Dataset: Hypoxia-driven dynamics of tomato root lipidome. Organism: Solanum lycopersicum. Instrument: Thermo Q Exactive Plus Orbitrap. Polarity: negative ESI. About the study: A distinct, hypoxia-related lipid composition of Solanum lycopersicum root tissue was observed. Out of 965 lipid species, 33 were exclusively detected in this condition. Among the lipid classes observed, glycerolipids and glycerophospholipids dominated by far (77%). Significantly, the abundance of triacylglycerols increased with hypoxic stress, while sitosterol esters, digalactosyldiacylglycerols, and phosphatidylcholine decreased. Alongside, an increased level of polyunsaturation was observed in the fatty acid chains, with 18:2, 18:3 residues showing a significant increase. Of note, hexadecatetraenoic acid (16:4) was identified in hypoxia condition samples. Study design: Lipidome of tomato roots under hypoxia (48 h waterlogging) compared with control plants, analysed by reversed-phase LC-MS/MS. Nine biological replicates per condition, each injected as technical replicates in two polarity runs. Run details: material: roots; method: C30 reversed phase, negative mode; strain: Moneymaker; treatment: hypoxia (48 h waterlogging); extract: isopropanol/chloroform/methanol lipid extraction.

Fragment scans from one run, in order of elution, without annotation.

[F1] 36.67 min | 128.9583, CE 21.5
mz,intensity
101.023,58
85.028,100
76.934,22
55.960,24

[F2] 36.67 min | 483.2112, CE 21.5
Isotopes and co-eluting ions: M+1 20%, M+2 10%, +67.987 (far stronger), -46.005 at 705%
mz,intensity
396.732,10
303.883,10
287.046,10
179.068,9
173.056,8
158.975,100
115.919,44
112.984,55
100.932,18
77.044,9
71.099,47

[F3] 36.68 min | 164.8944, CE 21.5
mz,intensity
164.895,100
121.065,5
121.028,30
93.033,3

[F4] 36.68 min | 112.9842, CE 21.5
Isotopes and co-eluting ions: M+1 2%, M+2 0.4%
mz,intensity
112.984,10
68.994,100

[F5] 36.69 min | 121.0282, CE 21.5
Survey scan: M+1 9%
mz,intensity
121.028,100
102.320,2
97.271,2
94.028,2
70.312,7
70.308,8
67.963,2
67.141,2
61.306,2
54.238,2
52.128,2

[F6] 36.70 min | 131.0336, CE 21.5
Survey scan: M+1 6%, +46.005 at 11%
mz,intensity
131.034,44
113.925,30
99.924,15
87.044,100
85.064,51
59.012,14

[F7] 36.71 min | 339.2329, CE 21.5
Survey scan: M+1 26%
mz,intensity
339.233,100
163.111,4

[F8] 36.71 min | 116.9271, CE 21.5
mz,intensity
116.927,100
100.924,1
99.924,11
73.028,4
71.049,1
70.886,2

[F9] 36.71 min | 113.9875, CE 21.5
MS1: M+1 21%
mz,intensity
113.988,19
69.998,88
68.994,100
59.049,5

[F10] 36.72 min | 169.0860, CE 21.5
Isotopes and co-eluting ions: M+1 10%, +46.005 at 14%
mz,intensity
169.086,42
141.091,3
125.096,100
125.059,13
97.064,9
83.049,6
71.049,8

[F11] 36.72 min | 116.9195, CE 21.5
mz,intensity
100.924,7
99.924,100
99.007,6
73.028,37
71.049,5

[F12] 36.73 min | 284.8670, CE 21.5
mz,intensity
284.866,3
252.877,100
158.890,17
112.984,14
71.096,9

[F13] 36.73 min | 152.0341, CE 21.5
mz,intensity
152.034,100
130.906,3
122.036,6
109.028,4
108.044,4
105.910,2
104.051,2
101.932,3

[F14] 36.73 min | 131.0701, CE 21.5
mz,intensity
131.070,98
113.925,39
113.023,22
99.924,17
87.043,100
85.912,13
85.064,54

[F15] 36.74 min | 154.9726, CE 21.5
mz,intensity
112.984,100
68.994,16
60.986,28
58.990,12

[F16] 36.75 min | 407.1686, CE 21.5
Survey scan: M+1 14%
mz,intensity
317.321,3
157.132,3
112.984,100
70.944,7
70.939,8
68.994,6

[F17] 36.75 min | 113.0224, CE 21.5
mz,intensity
68.994,100

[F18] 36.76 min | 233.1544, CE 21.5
mz,intensity
233.152,100
201.940,29
201.865,3
200.939,28
200.866,3
188.942,8
176.942,2
174.887,1
159.893,9
159.065,3
158.892,9
157.884,7
138.999,22
137.003,1
136.120,1
116.919,1
112.984,8
100.925,1
83.049,2
76.923,1

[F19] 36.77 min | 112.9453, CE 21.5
mz,intensity
68.994,100

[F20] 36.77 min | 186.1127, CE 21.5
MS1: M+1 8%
mz,intensity
186.113,100
158.892,24
142.897,13
125.096,61
112.984,3

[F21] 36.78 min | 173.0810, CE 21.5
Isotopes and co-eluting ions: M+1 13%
mz,intensity
173.081,100
156.894,5
155.886,5
129.091,8
129.054,3
127.111,6
112.984,10
111.080,56
99.925,4
78.953,6
76.957,4
65.002,3
59.012,7

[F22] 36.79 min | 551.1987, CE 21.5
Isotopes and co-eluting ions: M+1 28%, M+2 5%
mz,intensity
112.984,100
68.994,10

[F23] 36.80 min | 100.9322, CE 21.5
mz,intensity
100.932,100
89.052,2
67.015,3
57.033,3

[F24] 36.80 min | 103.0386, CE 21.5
mz,intensity
103.039,28
68.957,5
59.049,30
59.012,7
57.033,100

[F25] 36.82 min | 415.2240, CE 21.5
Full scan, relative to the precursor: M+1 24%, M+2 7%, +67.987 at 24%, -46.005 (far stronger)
mz,intensity
386.442,62
132.977,65
112.984,100
61.029,61

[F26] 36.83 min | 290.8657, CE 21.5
mz,intensity
258.876,100
258.847,3
164.888,12

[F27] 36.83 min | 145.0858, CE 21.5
mz,intensity
145.086,26
116.919,6
115.919,100
101.059,31
100.932,35
99.925,4
99.080,14
83.049,30
53.054,3

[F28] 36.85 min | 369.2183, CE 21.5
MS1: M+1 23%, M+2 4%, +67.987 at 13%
mz,intensity
295.181,100
233.166,76
232.986,33
112.984,6

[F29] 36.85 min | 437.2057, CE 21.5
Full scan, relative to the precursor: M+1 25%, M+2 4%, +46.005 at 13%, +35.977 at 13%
mz,intensity
112.984,100
68.994,8

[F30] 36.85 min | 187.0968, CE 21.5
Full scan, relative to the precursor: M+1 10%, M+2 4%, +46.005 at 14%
mz,intensity
187.097,100
169.086,3
159.893,26
158.892,23
143.898,17
143.070,2
142.897,12
126.099,2
125.096,56
116.926,2
115.919,3
100.932,2
99.924,5

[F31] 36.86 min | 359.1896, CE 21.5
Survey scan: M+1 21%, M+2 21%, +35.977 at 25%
mz,intensity
343.833,4
309.252,4
295.182,10
292.127,4
233.166,16
224.821,4
181.082,4
112.984,11
69.012,100

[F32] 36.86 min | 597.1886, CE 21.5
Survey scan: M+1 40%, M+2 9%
mz,intensity
158.974,100
115.919,40
112.984,13
100.932,17

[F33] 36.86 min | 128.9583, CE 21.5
mz,intensity
85.028,61
70.084,43
70.080,100

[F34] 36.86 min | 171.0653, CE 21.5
mz,intensity
171.065,44
127.112,8
127.075,70
118.009,7
117.008,7
112.984,100
109.065,9
102.956,10
76.956,46
74.960,28
69.895,6
68.994,7

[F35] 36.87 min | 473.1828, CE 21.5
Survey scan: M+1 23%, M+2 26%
mz,intensity
333.884,4
112.984,100
75.897,3
68.994,6
67.043,3

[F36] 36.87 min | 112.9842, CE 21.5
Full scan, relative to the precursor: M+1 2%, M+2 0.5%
mz,intensity
112.984,9
68.994,100

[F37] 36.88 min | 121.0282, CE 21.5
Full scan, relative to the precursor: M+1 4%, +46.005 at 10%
mz,intensity
121.028,100
105.525,2
94.028,3
93.596,2
75.613,2
69.787,15
69.783,8

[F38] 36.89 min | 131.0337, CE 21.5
mz,intensity
131.033,37
113.925,20
99.924,14
87.044,100
85.064,43
59.012,15

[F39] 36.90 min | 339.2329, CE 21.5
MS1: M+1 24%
mz,intensity
339.233,100
163.111,4

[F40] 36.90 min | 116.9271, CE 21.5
mz,intensity
116.927,100
100.924,1
99.924,10
73.028,4
71.049,1
70.889,1
70.885,1
